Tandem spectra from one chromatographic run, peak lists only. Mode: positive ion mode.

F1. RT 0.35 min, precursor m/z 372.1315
mass/charge	height [%]
45.043	5
46.068	5
73.054	42
74.051	18
134.014	4
250.984	12
251.980	24
267.022	47
268.020	77
281.065	10
282.073	16
356.093	100

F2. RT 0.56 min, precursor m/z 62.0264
mass/charge	height [%]
40.990	18
42.037	16
42.044	6
46.510	8
49.989	100
50.989	18

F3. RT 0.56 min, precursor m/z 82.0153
mass/charge	height [%]
40.991	31
42.039	15
49.991	100
53.020	11
62.025	5
67.024	9
77.993	4
82.014	9

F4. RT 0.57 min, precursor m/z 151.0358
mass/charge	height [%]
66.021	15
68.984	100
86.994	8
110.009	28
114.989	8

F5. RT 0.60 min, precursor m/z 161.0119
mass/charge	height [%]
40.972	11
56.967	6
68.983	39
71.952	14
84.959	100
96.990	4
101.952	6
114.986	7

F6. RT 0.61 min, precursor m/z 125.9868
mass/charge	height [%]
40.973	38
56.967	5
71.953	39
84.960	100

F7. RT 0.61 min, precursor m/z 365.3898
mass/charge	height [%]
84.962	32
96.928	7
140.918	58
158.922	12
170.929	33
174.925	6
198.940	15
214.918	100
215.919	7
216.920	7
216.948	4
344.884	20

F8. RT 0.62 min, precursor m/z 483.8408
mass/charge	height [%]
84.962	5
140.917	21
170.934	9
214.917	100
215.934	13
328.900	16
344.852	4
344.879	52
474.827	24
474.854	7

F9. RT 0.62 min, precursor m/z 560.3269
mass/charge	height [%]
84.965	4
158.924	6
198.945	8
214.920	100
218.904	9
232.932	18
328.896	5
344.874	46
474.834	42

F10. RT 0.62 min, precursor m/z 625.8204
mass/charge	height [%]
198.939	10
214.918	100
229.895	15
282.907	38
344.872	69
345.883	9
346.857	14
365.854	9
459.864	21
474.819	5
474.844	92
588.817	51
604.797	49
605.790	6

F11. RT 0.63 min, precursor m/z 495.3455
mass/charge	height [%]
140.915	7
166.962	57
180.963	25
214.921	36
226.971	14
226.987	14
286.998	10
449.057	100

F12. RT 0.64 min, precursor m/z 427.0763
mass/charge	height [%]
98.976	49
110.976	12
124.992	10
140.988	15
143.003	14
144.982	8
158.996	31
170.997	20
182.998	77
201.007	30
243.019	86
261.029	100
321.050	26
381.071	59
399.082	5
427.076	72

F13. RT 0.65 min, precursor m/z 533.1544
mass/charge	height [%]
85.028	8
97.028	5
127.037	4
158.997	11
170.995	5
182.034	24
182.998	6
191.038	20
200.044	9
201.007	8
219.016	11
231.016	6
243.018	8
261.027	16
272.065	29
279.037	6
281.071	41
321.051	7
362.097	100
381.070	31
441.099	5
533.149	5

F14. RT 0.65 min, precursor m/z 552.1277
mass/charge	height [%]
149.991	24
158.993	14
164.993	4
180.002	59
182.031	6
189.012	9
195.009	4
200.050	5
201.006	15
210.008	24
231.020	15
240.024	35
249.023	6
249.037	9
255.040	4
261.025	4
270.033	29
291.040	41
300.040	13
321.060	18
362.083	10
381.070	77
552.127	100

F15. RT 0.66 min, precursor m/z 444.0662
mass/charge	height [%]
98.976	38
110.974	7
124.991	6
140.986	9
143.001	7
152.985	3
158.997	43
170.996	22
182.996	41
201.007	26
219.015	5
221.993	4
231.022	4
243.018	30
261.028	59
264.004	6
279.037	2
282.013	30
321.048	16
381.071	28
444.066	100

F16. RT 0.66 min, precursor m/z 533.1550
mass/charge	height [%]
85.029	7
98.976	5
127.040	6
158.997	7
170.995	8
182.032	12
182.995	7
191.038	18
200.044	10
201.008	6
219.021	15
231.017	4
243.018	10
261.030	17
263.059	5
272.064	22
279.041	5
281.071	41
321.049	8
362.096	100
381.071	24
441.091	5
533.158	4

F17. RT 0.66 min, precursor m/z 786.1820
mass/charge	height [%]
261.028	9
282.013	4
321.051	5
365.102	6
381.070	11
444.067	100
723.185	10
786.185	30

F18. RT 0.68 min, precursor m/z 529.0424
mass/charge	height [%]
183.953	20
203.051	8
243.970	21
267.972	5
285.985	9
346.008	10
346.027	6
365.104	100
444.071	20
466.045	72
529.036	14

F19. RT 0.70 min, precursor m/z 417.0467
mass/charge	height [%]
98.976	75
110.975	37
124.988	43
140.984	46
142.999	29
158.995	47
163.057	14
170.988	5
170.995	5
171.002	27
182.998	100
201.008	42
243.016	98
261.027	99
321.052	63
321.062	10
381.049	36
381.069	58
417.043	15

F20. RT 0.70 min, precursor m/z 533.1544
mass/charge	height [%]
98.976	9
127.038	7
158.999	4
182.035	9
191.040	18
191.055	14
201.011	6
219.017	19
243.016	14
261.025	21
272.066	65
279.047	7
281.057	11
281.081	24
282.013	7
362.097	100
381.068	9

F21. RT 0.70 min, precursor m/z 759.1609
mass/charge	height [%]
243.006	6
261.027	15
321.050	9
365.111	4
381.072	50
417.049	50
441.076	11
441.090	31
603.132	6
603.149	7
723.186	100
759.168	34

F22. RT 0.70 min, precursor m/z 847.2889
mass/charge	height [%]
138.053	7
145.048	15
163.062	75
204.089	54
219.091	18
271.075	14
289.097	14
325.092	7
325.114	100
343.119	11
365.116	16
468.112	18
487.181	14
505.081	5
505.179	28

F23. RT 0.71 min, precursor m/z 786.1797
mass/charge	height [%]
243.013	8
261.031	9
282.018	4
321.046	4
365.109	9
381.071	8
444.069	100
723.190	13
786.182	19

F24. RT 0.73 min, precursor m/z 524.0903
mass/charge	height [%]
98.972	7
158.995	26
171.000	6
182.081	13
182.995	17
201.007	7
243.023	7
261.030	30
272.071	13
282.019	11
321.052	13
381.063	31
444.069	100
444.102	15

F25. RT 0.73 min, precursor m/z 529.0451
mass/charge	height [%]
159.000	5
183.952	15
203.056	8
243.014	7
243.981	8
261.027	6
285.990	4
346.007	12
365.108	100
381.071	6
444.074	25
466.055	45

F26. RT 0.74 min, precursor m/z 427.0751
mass/charge	height [%]
98.975	63
110.973	14
140.988	16
142.999	16
158.995	66
170.994	21
182.996	92
201.003	17
243.015	90
261.027	78
279.042	9
321.039	14
321.053	14
381.065	100

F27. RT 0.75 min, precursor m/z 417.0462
mass/charge	height [%]
98.974	23
140.991	5
158.994	44
170.997	15
182.995	76
201.011	22
243.019	39
261.032	100
321.047	7
381.050	23
381.072	23

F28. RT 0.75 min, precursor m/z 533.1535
mass/charge	height [%]
69.034	9
81.033	6
85.028	15
127.042	19
131.017	7
143.014	8
145.047	10
158.997	30
171.004	8
182.032	14
191.034	13
243.015	10
261.014	10
261.032	10
272.065	28
281.070	100
362.101	74
381.069	41
381.115	16

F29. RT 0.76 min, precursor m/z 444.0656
mass/charge	height [%]
98.977	26
110.973	9
143.001	4
158.996	35
170.999	16
182.996	42
201.006	25
203.024	3
219.014	3
231.021	11
243.016	55
261.028	39
282.013	23
321.049	16
381.070	23
381.093	3
444.066	100

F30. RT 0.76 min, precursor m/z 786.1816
mass/charge	height [%]
243.019	5
261.035	6
381.079	11
444.066	100
723.169	6
723.197	10

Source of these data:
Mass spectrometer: TripleTOF 5600
Run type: pooled QC
Method: positive mode, TripleTOF 5600
Title: Nitrogen deposition soil samples
